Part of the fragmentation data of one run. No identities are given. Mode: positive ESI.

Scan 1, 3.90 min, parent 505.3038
80.055 → 5 | 87.045 → 6 | 89.061 → 77 | 90.063 → 6 | 102.069 → 8 | 124.082 → 13 | 131.072 → 6 | 133.088 → 100 | 134.092 → 8 | 144.079 → 29 | 166.092 → 8 | 177.115 → 53 | 178.119 → 7 | 199.098 → 4 | 221.143 → 15 | 287.152 → 5 | 393.222 → 4 | 479.255 → 6

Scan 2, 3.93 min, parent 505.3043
73.030 → 5 | 80.055 → 11 | 87.045 → 8 | 89.061 → 65 | 124.083 → 9 | 131.073 → 9 | 133.088 → 100 | 134.091 → 4 | 144.078 → 21 | 166.093 → 9 | 177.115 → 37 | 178.117 → 8 | 199.098 → 4 | 221.142 → 12 | 331.177 → 5 | 479.257 → 5

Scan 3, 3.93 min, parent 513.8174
73.029 → 12 | 80.055 → 12 | 87.046 → 11 | 89.061 → 66 | 102.069 → 21 | 124.082 → 19 | 131.073 → 7 | 133.088 → 100 | 134.091 → 4 | 144.079 → 10 | 146.096 → 5 | 166.092 → 5 | 175.099 → 6 | 177.115 → 35 | 221.142 → 6

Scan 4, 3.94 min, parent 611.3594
301.162 → 11 | 329.160 → 6 | 343.173 → 16 | 344.181 → 42 | 345.183 → 9 | 359.168 → 5 | 468.261 → 100 | 469.264 → 34 | 470.269 → 5 | 593.347 → 65 | 594.350 → 28 | 595.354 → 5 | 611.359 → 8

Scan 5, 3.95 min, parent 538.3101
89.061 → 3 | 133.088 → 3 | 144.080 → 2 | 166.093 → 1 | 177.116 → 2 | 221.144 → 1 | 535.301 → 2 | 535.802 → 1 | 536.304 → 1 | 538.310 → 100

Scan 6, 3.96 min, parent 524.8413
73.030 → 7 | 80.056 → 6 | 87.046 → 10 | 89.061 → 83 | 90.065 → 4 | 102.069 → 13 | 124.084 → 8 | 133.088 → 100 | 134.091 → 5 | 144.080 → 35 | 155.102 → 5 | 166.093 → 16 | 175.100 → 7 | 177.116 → 53 | 178.119 → 5 | 188.103 → 5 | 221.143 → 27 | 331.184 → 5

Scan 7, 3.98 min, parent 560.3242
89.061 → 3 | 133.088 → 3 | 144.080 → 2 | 166.093 → 1 | 177.116 → 2 | 188.107 → 1 | 221.143 → 1 | 557.317 → 2 | 557.818 → 1 | 558.317 → 1 | 560.324 → 100

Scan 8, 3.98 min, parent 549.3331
80.055 → 4 | 87.045 → 10 | 89.061 → 69 | 102.069 → 7 | 124.083 → 8 | 131.073 → 7 | 133.088 → 100 | 134.091 → 9 | 144.080 → 21 | 155.102 → 6 | 166.093 → 17 | 177.116 → 55 | 178.119 → 6 | 188.107 → 4 | 199.101 → 4 | 221.144 → 16 | 287.151 → 4

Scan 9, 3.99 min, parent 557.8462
87.046 → 4 | 89.061 → 57 | 102.070 → 5 | 122.066 → 5 | 124.083 → 4 | 131.073 → 5 | 133.089 → 100 | 134.093 → 8 | 144.079 → 50 | 155.104 → 5 | 166.094 → 30 | 175.099 → 5 | 177.116 → 61 | 188.107 → 11 | 210.121 → 6 | 221.143 → 14 | 265.172 → 5 | 523.289 → 5

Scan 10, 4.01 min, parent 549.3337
80.055 → 6 | 87.046 → 12 | 89.062 → 92 | 102.070 → 8 | 124.082 → 16 | 131.074 → 5 | 133.089 → 100 | 134.093 → 12 | 144.080 → 43 | 146.096 → 5 | 155.102 → 6 | 166.095 → 15 | 177.116 → 53 | 178.122 → 10 | 199.097 → 5 | 221.143 → 16 | 303.150 → 5 | 525.306 → 5

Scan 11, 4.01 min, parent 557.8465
73.030 → 9 | 80.056 → 13 | 87.046 → 12 | 89.061 → 73 | 102.069 → 28 | 124.083 → 24 | 131.074 → 5 | 133.089 → 100 | 144.079 → 14 | 146.097 → 7 | 155.102 → 8 | 166.094 → 5 | 177.116 → 35 | 221.143 → 10

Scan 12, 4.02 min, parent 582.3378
89.061 → 2 | 133.089 → 3 | 144.080 → 2 | 166.094 → 2 | 177.117 → 2 | 221.145 → 1 | 579.330 → 2 | 579.833 → 1 | 580.330 → 1 | 582.338 → 100

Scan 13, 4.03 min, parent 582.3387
89.061 → 3 | 133.088 → 5 | 144.080 → 3 | 166.094 → 1 | 177.117 → 3 | 188.107 → 1 | 221.144 → 1 | 579.329 → 1 | 579.831 → 1 | 580.339 → 1 | 582.339 → 100

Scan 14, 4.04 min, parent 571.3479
89.062 → 51 | 102.069 → 8 | 124.082 → 6 | 133.089 → 100 | 134.092 → 10 | 144.080 → 30 | 155.100 → 5 | 166.094 → 16 | 175.099 → 4 | 177.116 → 52 | 188.107 → 6 | 221.146 → 12 | 569.330 → 5

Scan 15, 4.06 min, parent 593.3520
343.175 → 55 | 344.182 → 100 | 345.186 → 22 | 468.263 → 21 | 469.269 → 19 | 470.273 → 5 | 593.351 → 39

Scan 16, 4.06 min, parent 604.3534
89.062 → 2 | 133.089 → 4 | 134.092 → 1 | 144.080 → 3 | 166.094 → 2 | 177.116 → 3 | 221.143 → 1 | 601.344 → 2 | 601.846 → 1 | 602.348 → 1 | 604.353 → 100

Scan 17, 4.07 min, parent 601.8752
87.045 → 7 | 89.062 → 61 | 102.069 → 6 | 120.085 → 7 | 124.083 → 6 | 133.089 → 100 | 134.091 → 12 | 144.080 → 45 | 166.095 → 33 | 175.098 → 6 | 177.116 → 49 | 178.123 → 7 | 188.108 → 17 | 221.145 → 19 | 232.135 → 7 | 240.120 → 5 | 375.211 → 6 | 437.253 → 5

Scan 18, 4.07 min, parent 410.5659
89.061 → 90 | 111.046 → 40 | 120.083 → 41 | 133.090 → 67 | 145.022 → 29 | 189.048 → 100 | 196.092 → 49 | 233.081 → 60 | 251.088 → 40 | 259.093 → 29 | 277.107 → 59 | 284.147 → 35 | 321.133 → 36 | 408.895 → 81

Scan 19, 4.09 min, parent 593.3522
343.176 → 56 | 344.183 → 100 | 345.190 → 56 | 346.193 → 9 | 468.263 → 18 | 469.270 → 17 | 470.279 → 74 | 471.282 → 18 | 593.351 → 33

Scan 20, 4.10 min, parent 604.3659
73.031 → 9 | 80.056 → 19 | 87.046 → 10 | 89.062 → 49 | 102.070 → 27 | 117.095 → 6 | 120.082 → 9 | 124.084 → 26 | 133.089 → 100 | 134.092 → 12 | 144.080 → 5 | 146.097 → 13 | 155.104 → 11 | 168.112 → 7 | 177.118 → 42 | 178.121 → 5 | 315.143 → 5 | 466.246 → 5

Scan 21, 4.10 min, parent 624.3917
344.183 → 4 | 468.264 → 9 | 478.004 → 4 | 540.023 → 11 | 593.349 → 7 | 622.048 → 100

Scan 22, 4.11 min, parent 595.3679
166.091 → 5 | 343.176 → 12 | 344.183 → 29 | 345.191 → 68 | 346.195 → 15 | 468.264 → 5 | 469.270 → 4 | 470.280 → 100 | 471.283 → 31 | 472.286 → 5 | 593.352 → 10 | 595.368 → 66

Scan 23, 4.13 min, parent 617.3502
133.089 → 11 | 148.077 → 16 | 190.089 → 30 | 202.089 → 37 | 315.179 → 28 | 327.178 → 18 | 328.181 → 10 | 367.173 → 25 | 393.980 → 10 | 456.002 → 9 | 476.006 → 10 | 478.005 → 20 | 492.263 → 84 | 493.266 → 16 | 540.023 → 56 | 558.035 → 15 | 615.334 → 13 | 617.349 → 100

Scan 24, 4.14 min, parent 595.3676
166.091 → 5 | 343.176 → 5 | 344.183 → 13 | 345.191 → 68 | 346.195 → 14 | 470.280 → 100 | 471.283 → 32 | 472.285 → 5 | 595.368 → 66

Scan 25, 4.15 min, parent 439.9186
73.031 → 11 | 80.057 → 17 | 89.062 → 68 | 102.069 → 11 | 124.082 → 19 | 131.072 → 13 | 133.090 → 87 | 144.080 → 20 | 146.098 → 17 | 177.117 → 59 | 189.053 → 11 | 221.145 → 21 | 233.071 → 15 | 393.224 → 14 | 437.247 → 16 | 437.910 → 37 | 438.245 → 34 | 439.917 → 100

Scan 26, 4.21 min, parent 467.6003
73.029 → 4 | 89.059 → 10 | 133.085 → 14 | 144.075 → 7 | 177.111 → 9 | 180.104 → 5 | 345.145 → 100 | 346.146 → 8

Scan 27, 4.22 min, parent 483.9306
89.058 → 22 | 133.086 → 21 | 144.076 → 17 | 177.110 → 25 | 359.159 → 24 | 481.927 → 26 | 482.256 → 44 | 483.929 → 100

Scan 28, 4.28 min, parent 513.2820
89.059 → 10 | 120.079 → 13 | 133.084 → 13 | 166.090 → 7 | 233.068 → 9 | 396.142 → 7 | 511.251 → 10 | 511.614 → 16 | 513.281 → 100

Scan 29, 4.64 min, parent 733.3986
86.096 → 4 | 129.102 → 4 | 136.073 → 3 | 217.136 → 2 | 340.130 → 3 | 644.014 → 2 | 733.398 → 100

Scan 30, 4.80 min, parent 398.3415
161.132 → 5 | 398.342 → 100

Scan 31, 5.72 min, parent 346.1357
136.921 → 100 | 138.916 → 7 | 154.931 → 37 | 172.942 → 11 | 190.954 → 6 | 305.107 → 10 | 341.133 → 5

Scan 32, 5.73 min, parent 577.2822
142.938 → 18 | 311.126 → 100 | 312.129 → 14 | 313.124 → 5

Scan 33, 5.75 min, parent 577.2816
142.937 → 27 | 311.126 → 100 | 312.130 → 17 | 313.123 → 5

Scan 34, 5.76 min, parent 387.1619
136.920 → 100 | 154.931 → 37 | 172.942 → 9 | 192.878 → 5 | 225.153 → 4 | 305.108 → 31 | 323.118 → 18 | 341.129 → 14

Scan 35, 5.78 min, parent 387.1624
136.921 → 100 | 154.931 → 41 | 172.941 → 7 | 192.879 → 8 | 272.834 → 6 | 305.109 → 26 | 323.120 → 12 | 341.131 → 6

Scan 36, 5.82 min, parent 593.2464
142.937 → 17 | 256.868 → 6 | 274.880 → 12 | 311.126 → 100 | 312.128 → 13 | 313.123 → 7 | 425.062 → 6 | 593.248 → 5

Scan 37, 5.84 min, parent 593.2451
142.937 → 12 | 256.867 → 8 | 274.883 → 7 | 311.126 → 100 | 312.129 → 13 | 425.053 → 5 | 544.324 → 10 | 544.824 → 9

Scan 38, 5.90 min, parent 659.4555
195.138 → 4 | 215.180 → 6 | 221.154 → 6 | 247.169 → 6 | 261.184 → 5 | 275.200 → 4 | 311.126 → 5 | 321.258 → 4 | 337.252 → 5 | 339.267 → 9 | 355.262 → 11 | 357.279 → 100 | 358.282 → 30 | 359.285 → 4

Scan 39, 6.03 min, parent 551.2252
121.065 → 2 | 133.085 → 3 | 142.937 → 2 | 177.113 → 2 | 205.162 → 3 | 212.978 → 2 | 220.874 → 1 | 228.975 → 4 | 249.183 → 2 | 293.213 → 1 | 311.130 → 3 | 431.275 → 6 | 471.273 → 4 | 551.227 → 100

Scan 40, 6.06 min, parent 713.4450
311.126 → 2 | 713.446 → 100

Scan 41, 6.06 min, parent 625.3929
477.992 → 3 | 540.006 → 7 | 622.029 → 71 | 623.032 → 16 | 625.393 → 100

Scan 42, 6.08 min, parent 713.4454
713.446 → 100

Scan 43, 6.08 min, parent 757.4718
757.472 → 100

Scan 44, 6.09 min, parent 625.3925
540.007 → 10 | 622.030 → 94 | 623.032 → 24 | 625.392 → 100

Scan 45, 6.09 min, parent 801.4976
801.498 → 100

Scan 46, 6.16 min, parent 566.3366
89.058 → 3 | 102.067 → 1 | 124.080 → 1 | 133.085 → 5 | 144.076 → 1 | 147.079 → 1 | 166.089 → 1 | 177.112 → 2 | 294.203 → 11 | 295.206 → 2 | 393.211 → 1 | 437.235 → 1 | 481.262 → 1 | 525.288 → 2 | 563.329 → 2 | 563.830 → 2 | 564.327 → 1 | 566.335 → 100

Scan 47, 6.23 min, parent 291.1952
81.994 → 7 | 98.961 → 6 | 112.035 → 12 | 112.978 → 8 | 128.001 → 8 | 142.988 → 8 | 223.135 → 39 | 224.140 → 6 | 225.152 → 13 | 241.149 → 21 | 243.163 → 12 | 254.210 → 10 | 259.156 → 11 | 264.164 → 12 | 266.179 → 100 | 267.184 → 17 | 284.190 → 63 | 285.196 → 15

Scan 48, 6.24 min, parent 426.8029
90.054 → 37 | 183.174 → 6 | 223.138 → 21 | 241.147 → 15 | 243.162 → 6 | 259.156 → 10 | 266.179 → 83 | 267.181 → 12 | 272.221 → 13 | 284.190 → 85 | 285.192 → 16 | 302.200 → 31 | 310.169 → 100 | 311.172 → 16 | 328.179 → 67 | 329.182 → 12 | 346.190 → 6 | 399.216 → 12

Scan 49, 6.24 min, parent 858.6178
316.186 → 100 | 317.189 → 16

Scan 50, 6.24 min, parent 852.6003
272.221 → 5 | 310.168 → 16 | 316.186 → 100 | 328.179 → 13 | 399.218 → 7 | 537.395 → 6 | 581.384 → 79 | 582.387 → 27 | 583.389 → 5 | 757.472 → 22 | 758.476 → 9

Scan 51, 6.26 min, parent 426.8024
90.054 → 46 | 223.136 → 10 | 241.147 → 14 | 254.210 → 6 | 259.157 → 11 | 266.178 → 93 | 267.182 → 19 | 272.222 → 8 | 284.190 → 75 | 285.194 → 15 | 302.200 → 32 | 303.206 → 7 | 310.168 → 100 | 311.170 → 22 | 328.179 → 76 | 329.182 → 17 | 346.188 → 10 | 399.212 → 11

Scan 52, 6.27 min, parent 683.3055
121.064 → 1 | 133.085 → 1 | 140.066 → 1 | 177.111 → 1 | 233.188 → 1 | 234.197 → 1 | 277.217 → 1 | 294.203 → 1 | 316.181 → 1 | 345.059 → 1 | 415.250 → 1 | 491.294 → 1 | 563.360 → 1 | 564.350 → 1 | 683.304 → 100

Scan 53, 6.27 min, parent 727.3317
133.085 → 1 | 272.221 → 1 | 277.217 → 1 | 294.204 → 1 | 313.275 → 2 | 314.280 → 1 | 453.297 → 1 | 454.292 → 1 | 458.206 → 1 | 607.374 → 1 | 625.391 → 1 | 627.400 → 1 | 727.332 → 100

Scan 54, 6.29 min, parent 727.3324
133.084 → 1 | 155.010 → 2 | 233.191 → 1 | 272.220 → 1 | 277.216 → 1 | 294.204 → 2 | 313.274 → 9 | 314.274 → 2 | 316.185 → 1 | 453.299 → 2 | 455.286 → 1 | 457.326 → 1 | 458.208 → 1 | 625.394 → 1 | 626.394 → 1 | 627.405 → 2 | 647.435 → 1 | 727.332 → 100

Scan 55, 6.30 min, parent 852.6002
272.221 → 5 | 310.170 → 17 | 316.186 → 100 | 328.179 → 13 | 399.216 → 9 | 537.397 → 5 | 581.384 → 83 | 582.386 → 28 | 583.390 → 7 | 757.471 → 24 | 758.472 → 8

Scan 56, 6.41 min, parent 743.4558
468.246 → 1 | 743.455 → 100

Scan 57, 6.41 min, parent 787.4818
787.377 → 4 | 787.480 → 100

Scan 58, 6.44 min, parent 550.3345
549.378 → 6 | 550.336 → 100

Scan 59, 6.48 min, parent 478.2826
121.064 → 6 | 133.085 → 4 | 147.081 → 2 | 149.131 → 1 | 155.063 → 1 | 165.089 → 1 | 166.095 → 1 | 233.187 → 2 | 234.194 → 1 | 308.294 → 2 | 331.178 → 1 | 339.288 → 5 | 340.294 → 2 | 407.207 → 2 | 451.228 → 1 | 475.273 → 5 | 475.775 → 4 | 478.283 → 100

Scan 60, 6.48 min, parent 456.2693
89.059 → 2 | 121.064 → 7 | 133.084 → 3 | 155.012 → 2 | 177.113 → 2 | 233.065 → 2 | 233.190 → 4 | 243.120 → 3 | 262.124 → 2 | 271.149 → 3 | 277.099 → 2 | 331.174 → 1 | 375.203 → 2 | 407.203 → 2 | 453.263 → 8 | 453.760 → 10 | 454.261 → 4 | 456.268 → 100

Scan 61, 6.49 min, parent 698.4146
89.058 → 3 | 102.067 → 1 | 121.064 → 1 | 133.085 → 5 | 144.076 → 1 | 147.081 → 1 | 165.089 → 1 | 166.089 → 1 | 177.111 → 2 | 233.190 → 3 | 277.216 → 3 | 407.205 → 1 | 451.228 → 1 | 495.256 → 1 | 654.387 → 1 | 695.403 → 1 | 695.907 → 2 | 698.414 → 100

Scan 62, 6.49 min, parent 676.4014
89.059 → 2 | 102.066 → 1 | 121.064 → 2 | 133.085 → 4 | 144.077 → 1 | 147.080 → 1 | 165.090 → 1 | 166.091 → 1 | 177.111 → 3 | 233.189 → 3 | 277.217 → 2 | 407.203 → 1 | 451.233 → 1 | 495.257 → 1 | 673.391 → 3 | 673.892 → 2 | 674.396 → 1 | 676.401 → 100

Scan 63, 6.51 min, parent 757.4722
409.235 → 1 | 757.473 → 100

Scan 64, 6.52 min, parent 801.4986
801.499 → 100

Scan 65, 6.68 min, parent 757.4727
757.472 → 100

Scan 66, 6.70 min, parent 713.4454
713.445 → 100

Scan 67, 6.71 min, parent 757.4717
757.113 → 1 | 757.472 → 100

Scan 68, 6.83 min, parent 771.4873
399.287 → 4 | 771.487 → 100

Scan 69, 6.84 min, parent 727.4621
727.461 → 100

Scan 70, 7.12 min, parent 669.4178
127.037 → 1 | 343.224 → 2 | 667.404 → 21 | 669.419 → 100

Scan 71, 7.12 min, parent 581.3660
579.351 → 52 | 581.365 → 100

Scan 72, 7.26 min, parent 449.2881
447.274 → 15 | 449.288 → 100

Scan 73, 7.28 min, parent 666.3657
99.079 → 5 | 133.084 → 10 | 177.113 → 5 | 233.194 → 5 | 277.214 → 6 | 663.428 → 7 | 664.459 → 6 | 666.367 → 100

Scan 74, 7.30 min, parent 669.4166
666.365 → 31 | 667.361 → 11 | 667.442 → 3 | 669.417 → 100

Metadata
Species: Homo sapiens
Instrument: maXis
Study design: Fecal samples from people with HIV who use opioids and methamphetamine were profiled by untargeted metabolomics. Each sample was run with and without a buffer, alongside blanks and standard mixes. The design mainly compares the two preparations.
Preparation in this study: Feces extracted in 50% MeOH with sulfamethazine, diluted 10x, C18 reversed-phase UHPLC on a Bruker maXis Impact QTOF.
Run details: material: feces; method: C18 RP-UHPLC, Bruker maXis Impact; treatment: with buffer; clinical group: HIV infection with opioid and methamphetamine addiction; extract: 50% methanol
Title: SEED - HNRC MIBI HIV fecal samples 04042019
